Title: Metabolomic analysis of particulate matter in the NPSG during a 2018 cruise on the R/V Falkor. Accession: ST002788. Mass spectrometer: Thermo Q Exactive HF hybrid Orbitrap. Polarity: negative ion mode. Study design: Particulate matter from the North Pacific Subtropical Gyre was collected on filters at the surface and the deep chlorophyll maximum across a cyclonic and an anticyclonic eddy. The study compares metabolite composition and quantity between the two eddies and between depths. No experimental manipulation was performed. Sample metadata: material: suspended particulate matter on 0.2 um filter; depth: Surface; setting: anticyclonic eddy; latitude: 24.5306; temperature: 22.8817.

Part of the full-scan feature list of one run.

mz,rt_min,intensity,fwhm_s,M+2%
246.942,21.42,4.2e5,13,-
814.234,21.42,3.3e5,12,-
611.325,21.42,3.0e5,6,-
99.005,21.42,2.9e5,12,-
474.362,21.42,2.5e5,8,-
418.841,21.42,2.2e5,8,-
779.730,21.44,6.8e5,12,-
683.775,21.44,5.9e5,13,-
738.113,21.44,5.8e5,11,-
699.773,21.44,5.7e5,18,-
817.397,21.44,5.6e5,6,-
789.739,21.44,5.1e5,6,-
508.835,21.44,4.8e5,13,-
789.780,21.44,4.7e5,26,-
845.226,21.44,4.6e5,26,-
97.040,21.44,4.3e5,20,-
420.878,21.44,4.3e5,7,-
124.050,21.44,4.1e5,10,-
71.982,21.44,4.1e5,22,-
149.046,21.44,3.6e5,13,-
653.794,21.44,3.4e5,27,-
805.738,21.44,3.2e5,26,-
113.034,21.44,3.1e5,8,-
93.008,21.44,2.8e5,11,-
356.400,21.44,2.4e5,8,-
853.754,21.44,2.4e5,7,-
757.749,21.44,2.3e5,4,-
61.036,21.44,1.7e5,4,-
108.006,21.44,1.4e5,6,-
702.793,21.45,7.0e5,9,-
683.816,21.45,5.8e5,13,-
101.988,21.45,5.8e5,20,-
641.824,21.45,5.3e5,15,-
873.378,21.45,5.3e5,11,-
852.713,21.45,5.0e5,33,-
315.402,21.45,4.6e5,24,-
808.755,21.45,3.8e5,10,-
723.458,21.45,3.7e5,6,-
227.309,21.45,3.5e5,17,-
432.370,21.45,3.5e5,8,-
778.788,21.45,2.7e5,6,-
739.760,21.46,7.0e5,17,-
792.743,21.46,6.5e5,13,-
204.970,21.46,5.3e5,83,-
803.072,21.46,4.1e5,17,-
838.391,21.46,3.3e5,15,-
808.061,21.46,3.1e5,12,-
355.920,21.46,3.0e5,12,-
177.946,21.46,2.8e5,17,-
664.308,21.46,2.5e5,7,-
340.909,21.46,2.2e5,20,-
379.889,21.46,2.2e5,11,-
256.236,21.46,2.2e5,14,-
714.816,21.46,2.0e5,4,-
897.706,21.48,6.8e5,15,-
730.785,21.48,6.1e5,7,-
689.448,21.48,5.3e5,18,-
593.809,21.48,4.9e5,34,-
139.993,21.48,4.8e5,26,-
825.060,21.48,4.0e5,17,-
754.752,21.48,4.0e5,23,-
416.899,21.48,3.8e5,46,-
589.831,21.48,3.4e5,8,-
227.948,21.48,3.3e5,6,-
143.990,21.48,3.0e5,10,-
90.008,21.48,2.9e5,9,-
115.039,21.48,2.3e5,8,-
167.988,21.48,2.0e5,7,-
460.901,21.48,1.8e5,4,-
102.989,21.49,4.3e5,19,-
399.884,21.49,4.2e5,11,-
523.859,21.49,3.8e5,13,-
101.034,21.49,2.2e5,5,-
101.060,21.49,2.1e5,4,-
150.030,21.51,1.7e5,4,-
96.008,21.52,6.6e5,7,-
66.009,21.52,5.9e5,12,-
111.019,21.52,4.5e5,14,-
